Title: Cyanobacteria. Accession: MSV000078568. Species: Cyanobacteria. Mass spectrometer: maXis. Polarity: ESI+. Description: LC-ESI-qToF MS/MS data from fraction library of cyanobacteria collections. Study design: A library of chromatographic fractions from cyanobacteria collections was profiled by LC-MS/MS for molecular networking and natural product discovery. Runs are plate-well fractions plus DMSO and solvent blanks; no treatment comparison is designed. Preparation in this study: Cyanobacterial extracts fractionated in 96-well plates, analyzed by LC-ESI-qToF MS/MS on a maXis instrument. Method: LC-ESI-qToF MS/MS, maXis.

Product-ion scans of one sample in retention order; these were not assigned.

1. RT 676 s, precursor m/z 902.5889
peak_list <- data.frame(x = c(227.0043, 900.8066, 899.8055, 567.0349, 885.7557, 349.2123, 825.7249, 431.0216, 846.7510, 331.2063, 388.2677, 635.0335, 285.1738, 785.6969, 845.7363, 703.0335, 839.7925, 844.7824),
  h = c(100, 71, 53, 44, 37, 35, 31, 27, 26, 24, 22, 22, 21, 21, 20, 19, 19, 19))

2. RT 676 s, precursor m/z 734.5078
peak_list <- data.frame(x = c(227.0069, 431.0172, 363.0153, 159.0026, 673.6233, 492.4543, 432.0180, 622.5400, 499.0168, 561.4650, 679.6199, 704.0434, 623.5394, 449.3074, 701.1152, 699.1759, 730.6947, 341.2780),
  h = c(100, 42, 28, 24, 22, 22, 20, 18, 17, 16, 14, 13, 13, 13, 13, 12, 12, 10))

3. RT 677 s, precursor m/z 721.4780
peak_list <- data.frame(x = c(721.4825, 719.4705, 267.0862, 661.4706, 239.0879, 221.0802, 265.0707, 550.3361, 226.9509, 249.0735, 277.1414, 430.9131, 718.8181, 607.3442, 203.0683, 285.1005, 335.2178, 719.8203),
  h = c(100, 65, 21, 18, 14, 13, 11, 10, 10, 9, 9, 9, 9, 8, 8, 7, 7, 7))

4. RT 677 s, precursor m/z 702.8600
peak_list <- data.frame(x = c(226.9524, 430.9131, 700.4780, 698.9813, 699.4943, 158.9647, 699.9726, 566.8871, 528.3240, 362.9288, 392.2790, 498.8996, 699.1296, 363.9423, 698.4847, 700.0067, 274.1271, 320.1484),
  h = c(100, 76, 58, 38, 29, 26, 25, 18, 17, 17, 14, 14, 13, 13, 13, 13, 12, 12))

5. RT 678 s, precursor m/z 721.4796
peak_list <- data.frame(x = c(721.4824, 719.4771, 718.4845, 221.0804, 267.0866, 265.0679, 661.4680, 608.3403, 607.3453, 222.0831, 226.9528, 203.0658, 609.3674, 498.9040, 219.0639, 175.0722, 719.8252, 249.0762),
  h = c(100, 89, 32, 25, 24, 21, 19, 15, 14, 14, 13, 12, 12, 12, 11, 10, 9, 9))

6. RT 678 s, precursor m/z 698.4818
peak_list <- data.frame(x = c(698.4897, 226.9511, 430.9138, 362.9315, 633.4205, 498.9044, 566.8860, 589.3812, 634.8812, 640.4439, 311.2988, 526.5842, 590.3759, 227.9532, 695.5483, 695.6404, 146.1179, 301.7239),
  h = c(100, 66, 46, 39, 34, 27, 26, 22, 20, 19, 16, 16, 15, 15, 14, 13, 13, 12))

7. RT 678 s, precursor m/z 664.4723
peak_list <- data.frame(x = c(664.4783, 662.4968, 362.9256, 550.3757, 661.4583, 552.3544, 278.1390, 380.2094, 430.9109, 492.3301, 158.9645, 420.3045, 440.2292, 334.1997, 226.9497, 549.3425, 551.3739, 326.1174),
  h = c(100, 65, 37, 33, 28, 23, 19, 19, 18, 18, 16, 16, 16, 15, 14, 13, 13, 12))

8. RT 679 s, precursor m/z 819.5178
peak_list <- data.frame(x = c(227.0053, 816.7537, 817.7575, 759.6907, 760.6912, 323.1927, 305.1760, 647.5300, 761.6954, 704.6001, 259.1570, 277.1778, 261.1749, 379.2723, 815.7390, 159.0052, 363.0113, 445.3680),
  h = c(100, 87, 72, 69, 58, 57, 55, 44, 32, 31, 30, 27, 26, 26, 25, 24, 24, 23))

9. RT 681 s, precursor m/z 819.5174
peak_list <- data.frame(x = c(816.7547, 323.1890, 817.7574, 759.6863, 305.1754, 760.6862, 259.1594, 287.1612, 647.5334, 231.1551, 306.1802, 761.7019, 757.7233, 307.1889, 817.8864, 281.1672, 283.1860, 277.1752),
  h = c(100, 88, 79, 73, 73, 37, 36, 32, 28, 28, 25, 23, 20, 19, 19, 19, 19, 18))

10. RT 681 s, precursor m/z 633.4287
peak_list <- data.frame(x = c(521.4351, 363.0129, 431.0146, 227.0069, 159.0010, 631.5875, 499.0166, 523.4503, 465.3593, 520.4475, 631.5499, 522.4332, 260.8684, 418.7537, 300.9114, 91.0014, 463.7022, 321.1247),
  h = c(100, 62, 58, 48, 33, 29, 28, 24, 22, 22, 22, 21, 18, 17, 17, 17, 17, 16))

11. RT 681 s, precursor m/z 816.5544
peak_list <- data.frame(x = c(814.7455, 323.1914, 759.6915, 305.1757, 813.7532, 647.5319, 259.1578, 277.1731, 699.6440, 287.1609, 760.6876, 324.1877, 756.7267, 703.5956, 360.2286, 754.7321, 753.7229, 362.2418),
  h = c(100, 96, 75, 66, 49, 41, 39, 26, 26, 26, 25, 23, 21, 19, 18, 18, 17, 17))

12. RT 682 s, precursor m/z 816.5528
peak_list <- data.frame(x = c(816.5598, 814.5529, 323.1130, 813.5613, 305.1024, 759.4985, 277.1054, 756.5327, 259.0952, 293.1718, 760.5030, 241.0869, 379.1756, 757.5394, 231.1026, 699.4832, 283.1167, 587.3561),
  h = c(100, 32, 27, 22, 17, 13, 12, 12, 12, 11, 11, 9, 9, 9, 8, 7, 7, 6))

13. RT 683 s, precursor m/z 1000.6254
peak_list <- data.frame(x = c(1000.6334, 940.6036, 941.6383, 362.9244, 829.4662, 293.1732, 566.8908, 315.1349, 226.9605, 610.7340, 426.1915, 882.5894, 137.0628, 333.0976, 398.2177, 730.9091, 863.7996, 885.5511),
  h = c(100, 35, 18, 17, 13, 12, 12, 11, 11, 11, 10, 10, 9, 9, 9, 9, 9, 9))

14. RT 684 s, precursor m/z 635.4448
peak_list <- data.frame(x = c(635.4461, 633.4301, 521.3005, 362.9264, 523.3170, 158.9637, 226.9502, 430.9144, 524.3260, 410.1826, 409.1784, 498.9030, 522.3138, 412.1962, 393.1924, 294.9355, 431.9109, 467.2664),
  h = c(100, 59, 8, 8, 8, 7, 7, 7, 4, 3, 3, 3, 2, 2, 2, 2, 2, 2))

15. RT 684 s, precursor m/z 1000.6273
peak_list <- data.frame(x = c(1000.6277, 940.6093, 941.6170, 226.9513, 352.1864, 880.5917, 846.7779, 702.8662, 828.4834, 566.9221, 998.6884, 498.8909, 943.6289, 761.7112, 757.7341, 829.4919, 568.8762, 997.6811),
  h = c(100, 23, 15, 14, 12, 11, 10, 9, 9, 9, 9, 8, 8, 8, 8, 8, 8, 8))

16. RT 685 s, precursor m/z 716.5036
peak_list <- data.frame(x = c(716.5081, 335.2182, 336.2195, 226.9515, 391.2852, 713.7324, 604.3962, 519.3577, 658.5457, 447.9135, 392.2766, 463.3029, 151.0751, 165.0896, 158.9604, 271.9427, 448.8588, 221.0827),
  h = c(100, 74, 39, 22, 16, 15, 13, 13, 12, 12, 12, 12, 11, 11, 10, 10, 10, 10))

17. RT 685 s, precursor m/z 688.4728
peak_list <- data.frame(x = c(688.4758, 576.3470, 686.4393, 685.4346, 464.2258, 465.2139, 226.9500, 493.3282, 577.3644, 352.0885, 252.8837, 272.1955, 473.4287, 498.9093, 362.9070, 573.3953, 443.1735, 334.0820),
  h = c(100, 26, 20, 18, 15, 13, 13, 12, 12, 11, 11, 10, 10, 10, 9, 9, 8, 8))

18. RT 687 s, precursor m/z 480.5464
peak_list <- data.frame(x = c(480.5529, 299.3055, 239.1157, 228.2740, 184.2112, 438.0246, 317.8042, 302.9872, 227.9544, 467.8352, 256.2622, 385.3062, 447.9521, 477.4015, 382.4096, 438.5204, 441.3089),
  h = c(100, 8, 7, 7, 7, 6, 6, 6, 6, 6, 5, 5, 5, 5, 5, 5, 5))

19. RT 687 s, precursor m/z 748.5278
peak_list <- data.frame(x = c(748.5366, 689.5262, 709.3759, 688.5123, 226.9515, 554.3994, 576.3872, 710.3976, 690.5160, 711.3862, 182.0823, 746.8463, 200.0909, 745.5371, 744.5618, 270.9733, 362.9306, 314.1814),
  h = c(100, 31, 30, 20, 17, 14, 14, 13, 12, 11, 11, 11, 10, 10, 9, 9, 9, 8))

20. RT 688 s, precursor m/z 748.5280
peak_list <- data.frame(x = c(688.6711, 689.6738, 576.5222, 709.5424, 226.9998, 747.0190, 228.1378, 710.5466, 200.9949, 182.1229, 200.1397, 211.1068, 442.3827, 636.5596, 554.5238, 312.2855, 577.5223, 358.2954),
  h = c(100, 75, 65, 49, 42, 40, 38, 32, 27, 27, 25, 24, 24, 24, 23, 22, 22, 20))

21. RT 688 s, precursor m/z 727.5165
peak_list <- data.frame(x = c(618.5392, 685.5926, 561.4706, 279.1452, 616.5193, 617.5318, 673.6296, 376.3403, 159.0049, 227.0003, 215.1218, 615.5267, 363.0029, 261.1347, 297.1694, 353.2422, 488.3759, 506.3777),
  h = c(100, 96, 67, 66, 54, 45, 40, 38, 36, 32, 32, 30, 30, 29, 27, 26, 26, 25))

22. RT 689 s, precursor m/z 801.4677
peak_list <- data.frame(x = c(733.6537, 734.6600, 227.0055, 735.6733, 431.0157, 159.0012, 363.0092, 279.1508, 673.6240, 561.4762, 499.0128, 306.9742, 730.6849, 364.0138, 635.0353, 240.2859, 798.2786, 305.2503),
  h = c(100, 66, 63, 29, 26, 23, 18, 16, 14, 12, 11, 10, 10, 10, 10, 9, 9, 9))

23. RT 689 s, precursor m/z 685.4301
peak_list <- data.frame(x = c(576.6121, 227.0567, 464.4373, 577.5995, 219.2763, 322.2804, 215.2447, 651.2835, 176.0341, 159.0391, 241.2428, 238.2161, 664.7491, 252.9959, 228.1971, 556.7599, 238.1485, 303.2851),
  h = c(100, 60, 57, 49, 48, 46, 45, 44, 43, 41, 41, 40, 40, 40, 39, 37, 37, 37))

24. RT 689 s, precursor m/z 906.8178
peak_list <- data.frame(x = c(227.0541, 363.0881, 904.0063, 635.1683, 159.0350, 703.1827, 331.2696, 904.9791, 291.2468, 364.3463, 636.1749, 309.2718, 407.3467, 852.0030, 771.1904, 406.3648, 286.2358, 825.9127),
  h = c(100, 33, 32, 22, 20, 18, 18, 14, 13, 13, 13, 12, 12, 12, 12, 11, 11, 10))

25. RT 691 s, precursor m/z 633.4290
peak_list <- data.frame(x = c(521.5441, 227.0536, 431.1092, 363.0913, 409.3700, 159.0358, 522.5530, 523.5604, 631.7178, 631.1791, 295.0917, 374.8464, 499.1228, 631.5493, 226.8959, 327.0362, 465.4603, 238.2093),
  h = c(100, 85, 68, 50, 40, 38, 34, 24, 13, 11, 11, 11, 10, 10, 10, 9, 9, 9))

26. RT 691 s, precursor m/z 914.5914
peak_list <- data.frame(x = c(855.9612, 418.3763, 419.3712, 854.9678, 856.9740, 332.3366, 372.3546, 354.3281, 474.4713, 360.3408, 400.3578, 744.7885, 858.0007, 308.2944, 217.0235, 326.3199, 287.3032, 742.7865),
  h = c(100, 74, 71, 67, 65, 50, 48, 44, 41, 40, 39, 39, 38, 35, 34, 32, 31, 31))

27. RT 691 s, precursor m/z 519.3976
peak_list <- data.frame(x = c(237.2540, 489.5382, 442.6980, 298.1064, 369.0645, 517.5731, 319.0036, 477.4225, 387.3399, 159.0389, 227.0549, 354.3716, 163.0677, 217.0176, 231.0952, 280.2415, 319.3699, 498.3824),
  h = c(100, 73, 65, 63, 62, 62, 52, 52, 50, 49, 47, 47, 45, 42, 42, 42, 42, 42))

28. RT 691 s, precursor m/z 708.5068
peak_list <- data.frame(x = c(663.7580, 495.4932, 551.5756, 664.7563, 439.4021, 496.4951, 552.5770, 607.6636, 706.8359, 665.7585, 608.6664, 353.3255, 448.1026, 321.0121, 427.4227, 433.1128, 663.0802, 494.7936),
  h = c(100, 88, 56, 44, 42, 32, 31, 26, 22, 20, 17, 17, 15, 14, 13, 13, 13, 12))

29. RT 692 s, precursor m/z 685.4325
peak_list <- data.frame(x = c(685.5909, 685.7143),
  h = c(100, 1))

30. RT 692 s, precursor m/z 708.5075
peak_list <- data.frame(x = c(495.3768, 663.6050, 551.4507, 664.6066, 496.3790, 607.5291, 552.4502, 665.6035, 497.3819, 608.5283, 705.6321, 439.2986, 440.3051, 158.9945, 383.2231, 609.5455, 227.0002, 705.6875),
  h = c(100, 54, 42, 39, 37, 22, 12, 11, 10, 9, 8, 8, 8, 8, 7, 7, 6, 6))

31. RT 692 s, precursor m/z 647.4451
peak_list <- data.frame(x = c(535.4409, 286.2059, 645.6317, 245.1705, 378.3129, 423.2943, 227.0022, 211.1092, 490.4621, 537.4567, 190.1671, 311.1398, 304.2168, 447.9990, 424.3416, 350.2424, 182.9361, 212.1116),
  h = c(100, 92, 52, 43, 42, 40, 37, 33, 29, 29, 28, 28, 28, 28, 27, 26, 26, 25))

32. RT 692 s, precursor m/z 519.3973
peak_list <- data.frame(x = c(227.0032, 517.4805, 152.1766, 273.2138, 516.0936, 516.4623, 175.0145, 468.9774, 479.4233, 506.4891, 517.5298, 383.0470, 459.3674, 517.6254, 395.6619, 517.6729, 237.2065, 478.4651),
  h = c(100, 53, 42, 41, 40, 40, 34, 33, 33, 31, 29, 29, 29, 28, 27, 27, 26, 26))

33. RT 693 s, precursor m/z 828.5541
peak_list <- data.frame(x = c(374.2421, 768.7142, 771.7309, 334.2387, 770.7266, 226.9986, 260.2159, 158.9989, 288.2253, 716.5997, 658.5687, 477.4249, 356.2204, 392.2542, 824.7217, 825.7435, 398.3191, 310.2171),
  h = c(100, 90, 72, 68, 63, 55, 50, 48, 42, 36, 35, 32, 31, 31, 31, 29, 29, 28))

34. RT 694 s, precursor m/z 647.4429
peak_list <- data.frame(x = c(211.1065, 227.0000, 176.1452, 535.4434, 190.1626, 286.2122, 475.4101, 322.2356, 304.2272, 536.4486, 149.0933, 537.4519, 109.0013, 245.1768, 246.1946, 318.2457, 423.2929, 587.5571),
  h = c(100, 84, 81, 74, 67, 56, 51, 37, 36, 36, 36, 36, 34, 34, 32, 32, 32, 30))

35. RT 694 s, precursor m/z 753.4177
peak_list <- data.frame(x = c(685.5896, 686.5902, 709.5475, 687.5944, 227.0001, 751.6288, 750.6809, 749.6829, 158.9973, 261.0342, 651.6276, 672.6057, 731.7397, 534.5319, 711.5369, 686.6597, 422.3097, 215.1150),
  h = c(100, 18, 13, 11, 10, 9, 9, 7, 6, 6, 6, 5, 5, 5, 5, 5, 4, 4))

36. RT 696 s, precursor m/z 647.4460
peak_list <- data.frame(x = c(535.4433, 536.4483, 423.2926, 211.1078, 193.0928, 424.3004, 591.5168, 229.1191, 349.2026, 537.4474, 461.3553, 405.2756, 479.3646, 587.5529, 406.2814, 149.0914, 644.5509),
  h = c(100, 41, 24, 10, 9, 8, 8, 8, 7, 7, 6, 6, 5, 5, 4, 4, 4))

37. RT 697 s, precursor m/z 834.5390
peak_list <- data.frame(x = c(831.7650, 830.7592, 227.0020, 277.1664, 832.7703, 295.1860, 334.2405, 771.7368, 288.2283, 175.1624, 658.5688, 431.0159, 249.1668, 296.1880, 306.2382, 770.7157, 703.0274, 546.4235),
  h = c(100, 56, 49, 41, 40, 38, 25, 24, 24, 23, 23, 22, 19, 19, 17, 16, 15, 15))

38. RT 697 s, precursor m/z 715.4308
peak_list <- data.frame(x = c(647.5930, 648.5954, 649.6044, 535.4493, 544.4875, 227.0014, 591.5026, 475.4360, 680.0931, 649.4670, 405.2968, 567.0239, 479.3849, 711.6805, 666.6103, 166.1558, 229.1249, 380.0074),
  h = c(100, 34, 20, 12, 11, 8, 8, 8, 7, 7, 7, 7, 6, 6, 6, 6, 5, 5))

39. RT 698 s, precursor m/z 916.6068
peak_list <- data.frame(x = c(914.8011, 856.7877, 227.0033, 360.2582, 855.7936, 332.2578, 647.6013, 648.6021, 855.7813, 314.2426, 378.2743, 913.8250, 486.3910, 804.6647, 794.7419, 858.7935, 315.2555, 854.7773),
  h = c(100, 46, 41, 37, 34, 33, 32, 29, 27, 26, 25, 21, 20, 19, 18, 18, 18, 17))

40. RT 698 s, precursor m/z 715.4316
peak_list <- data.frame(x = c(647.5942, 648.5969, 649.6091, 650.6075, 535.4485, 335.2954, 229.1309, 363.0034, 544.5154, 643.2730, 537.4529, 167.1348, 384.7910, 322.2840, 236.1835, 646.4321, 713.9299, 498.9922),
  h = c(100, 31, 21, 10, 9, 7, 5, 4, 4, 4, 4, 4, 4, 4, 4, 4, 4, 3))

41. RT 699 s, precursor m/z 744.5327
peak_list <- data.frame(x = c(742.6932, 632.5549, 630.5305, 687.6223, 495.3829, 460.3778, 636.5411, 306.1921, 227.0070, 234.2014, 521.4168, 686.5953, 633.5482, 262.2059, 290.2060, 663.5962, 179.1521, 308.2368),
  h = c(100, 40, 39, 30, 29, 23, 22, 21, 20, 20, 18, 18, 18, 17, 17, 15, 15, 15))

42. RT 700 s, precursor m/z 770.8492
peak_list <- data.frame(x = c(227.0051, 146.1500, 663.5593, 158.9986, 499.0098, 767.7864, 431.0125, 108.1044, 500.0189, 439.2603, 770.8410, 635.0211, 703.0274, 269.1696, 768.7601, 111.1212, 567.0142, 551.4065),
  h = c(100, 97, 65, 59, 57, 41, 39, 38, 37, 31, 28, 27, 26, 25, 24, 23, 23, 23))

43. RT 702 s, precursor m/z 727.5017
peak_list <- data.frame(x = c(685.4359, 686.4402, 687.4398, 727.5078, 294.1331, 477.3196, 391.2756, 251.0932, 688.4423, 226.9508),
  h = c(100, 52, 16, 11, 9, 6, 4, 3, 3, 2))

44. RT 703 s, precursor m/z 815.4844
peak_list <- data.frame(x = c(747.5046, 748.5066, 251.0901, 749.5153, 812.5815, 226.9512, 269.1004, 498.8925, 744.5192, 759.5001, 635.3741, 812.0251, 688.4899, 813.5490, 169.1226, 644.4087, 362.1763, 260.1343),
  h = c(100, 34, 22, 20, 17, 14, 13, 10, 10, 10, 10, 9, 9, 9, 8, 8, 8, 7))

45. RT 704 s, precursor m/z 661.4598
peak_list <- data.frame(x = c(661.4589, 549.3370, 495.2635, 658.5053, 377.1859, 439.2055, 383.1470, 550.3384, 659.4515, 395.2002, 508.3400, 551.3231, 607.3759, 159.0905, 592.8022, 489.3153, 420.3388, 438.2800),
  h = c(100, 21, 19, 19, 16, 15, 13, 12, 11, 11, 11, 11, 10, 10, 10, 9, 8, 8))

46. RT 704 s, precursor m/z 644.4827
peak_list <- data.frame(x = c(535.3231, 644.4800, 423.1938, 391.2796, 536.3251, 477.3176, 213.0732, 589.4438, 211.0596, 537.3324, 158.9676, 279.1563, 365.1871, 193.0451, 475.3023, 361.1999, 226.9506, 479.2573),
  h = c(100, 65, 54, 44, 24, 18, 14, 13, 13, 12, 11, 11, 11, 11, 9, 8, 8, 7))

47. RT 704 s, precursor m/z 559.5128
peak_list <- data.frame(x = c(559.5124, 352.8976, 526.3123, 284.9079, 135.0541, 333.1834, 226.9538, 482.5434, 556.8542, 216.9301, 472.9731, 218.9184, 297.1794, 304.2684, 509.9849, 519.3581, 557.5448, 435.2229),
  h = c(100, 15, 13, 11, 11, 10, 10, 10, 10, 10, 10, 9, 9, 9, 9, 9, 9, 9))

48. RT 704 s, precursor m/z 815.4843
peak_list <- data.frame(x = c(747.5001, 748.5029, 251.0917, 687.4725, 226.9506, 744.5359, 749.5069, 813.5463, 636.3893, 755.5419, 754.5101, 430.9223, 745.5434, 753.5239, 150.9486, 635.3821, 750.5217, 201.9628),
  h = c(100, 89, 68, 33, 28, 15, 15, 15, 14, 14, 14, 14, 14, 13, 13, 13, 12, 12))

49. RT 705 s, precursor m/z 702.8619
peak_list <- data.frame(x = c(226.9491, 430.9110, 158.9629, 498.9005, 699.4858, 362.9290, 663.4525, 269.1198, 551.3175, 422.8714, 216.9230, 150.1254, 159.9725, 499.9145, 566.8876, 682.0848, 186.1270, 495.2657),
  h = c(100, 99, 32, 31, 22, 17, 14, 13, 12, 12, 11, 11, 10, 10, 10, 10, 9, 9))

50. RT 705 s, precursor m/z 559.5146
peak_list <- data.frame(x = c(559.5120, 524.8640, 218.9255, 557.3931, 557.4907, 447.8892, 556.3534, 324.3380, 556.4397, 389.7809, 495.3837, 513.4232, 556.5665, 226.9497, 476.3237, 491.7271, 482.1314, 557.4540),
  h = c(100, 9, 8, 7, 7, 7, 6, 6, 6, 6, 6, 6, 6, 6, 6, 6, 6, 6))

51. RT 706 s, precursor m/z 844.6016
peak_list <- data.frame(x = c(844.5969, 226.9464, 731.4764, 122.0966, 842.6769, 841.7087, 784.5909, 517.2794, 783.5843, 601.4100, 842.5723, 787.5371, 294.9350, 306.2044, 518.2689, 391.3424, 686.4476, 537.3393),
  h = c(100, 53, 42, 38, 36, 33, 32, 31, 27, 24, 24, 23, 23, 21, 19, 18, 18, 18))

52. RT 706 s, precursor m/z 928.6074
peak_list <- data.frame(x = c(928.6105, 868.5882, 372.1801, 390.1924, 925.6328, 354.1700, 326.1758, 926.6263, 344.1839, 308.1567, 756.4587, 321.1784, 809.5958, 735.5056, 226.9518, 391.1942, 847.6210, 757.4794),
  h = c(100, 24, 19, 16, 14, 12, 11, 10, 9, 8, 7, 7, 7, 7, 6, 6, 6, 6))

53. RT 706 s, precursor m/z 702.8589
peak_list <- data.frame(x = c(226.9491, 430.9128, 362.9281, 566.8855, 477.2444, 158.9647, 495.2610, 498.8911, 347.1129, 227.9566, 698.4955, 364.9340, 663.4449, 702.8555, 157.9281, 427.8189, 283.9766, 551.4015),
  h = c(100, 88, 34, 33, 26, 22, 14, 14, 13, 13, 12, 11, 11, 10, 10, 10, 10, 10))

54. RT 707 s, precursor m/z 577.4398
peak_list <- data.frame(x = c(577.4397, 575.4244, 295.1870, 492.5412, 535.3992, 574.4131, 153.1526, 344.9582, 388.1141, 79.0690, 257.2714, 158.9591, 573.2289, 111.1124, 248.1194, 355.2771, 535.3546, 226.9476),
  h = c(100, 28, 17, 14, 13, 12, 11, 10, 9, 9, 9, 9, 9, 9, 9, 8, 8, 8))

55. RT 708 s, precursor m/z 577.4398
peak_list <- data.frame(x = c(577.4448, 575.4293, 295.1891, 284.2961, 285.2970, 226.9484, 492.5415, 254.1472, 323.2192, 367.9601, 574.5991, 237.1547, 292.1551, 513.2911, 253.1551, 403.2895, 310.3069, 535.2226),
  h = c(100, 17, 15, 11, 10, 9, 8, 6, 6, 6, 6, 6, 6, 6, 6, 6, 6, 6))

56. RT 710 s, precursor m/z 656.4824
peak_list <- data.frame(x = c(656.4891, 432.2361, 544.3568, 601.4444, 549.3564, 477.3173, 549.3270, 434.2520, 298.1076, 289.1928, 437.2149, 320.1208, 265.2015, 433.1013, 543.5192, 620.4168, 225.0759, 363.1464),
  h = c(100, 45, 40, 35, 32, 24, 24, 21, 18, 18, 17, 16, 15, 15, 15, 15, 15, 14))

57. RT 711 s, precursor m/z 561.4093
peak_list <- data.frame(x = c(561.4106, 559.5157, 559.3871, 449.2841, 337.1665, 558.5600, 558.4878, 277.1571, 526.8211, 226.9531, 281.3076, 559.3414, 495.3607, 551.0905, 408.2772, 148.0003, 220.2023, 377.3887),
  h = c(100, 57, 10, 9, 7, 6, 5, 5, 4, 4, 4, 4, 4, 4, 4, 4, 4, 4))

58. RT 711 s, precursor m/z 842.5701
peak_list <- data.frame(x = c(842.5762, 226.9534, 782.5527, 347.1715, 346.1649, 783.5573, 300.1581, 318.1657, 430.9196, 703.8596, 587.3604, 566.8900, 364.1790, 671.4258, 840.5986, 328.1549, 839.6089, 158.9653),
  h = c(100, 27, 22, 17, 17, 12, 10, 9, 9, 9, 9, 8, 8, 8, 8, 7, 6, 6))

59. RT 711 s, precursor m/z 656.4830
peak_list <- data.frame(x = c(549.3408, 225.0762, 437.2130, 179.0706, 377.1925, 656.4821, 207.0610, 601.4426, 306.2472, 265.0682, 467.3310, 489.3187, 477.3149, 545.3541, 219.1370, 544.3658, 546.3750, 547.3708),
  h = c(100, 71, 45, 30, 21, 21, 16, 15, 14, 13, 13, 13, 12, 10, 10, 10, 10, 10))

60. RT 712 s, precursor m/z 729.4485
peak_list <- data.frame(x = c(685.4381, 661.4651, 686.4411, 662.4711, 687.4376, 727.5114, 550.3477, 391.2825, 381.2339, 549.3422, 663.4703, 293.1760, 430.9084, 252.0969, 498.9104, 279.0855, 602.4442, 251.0901),
  h = c(100, 100, 64, 45, 23, 20, 14, 11, 9, 8, 8, 8, 7, 7, 7, 6, 6, 6))
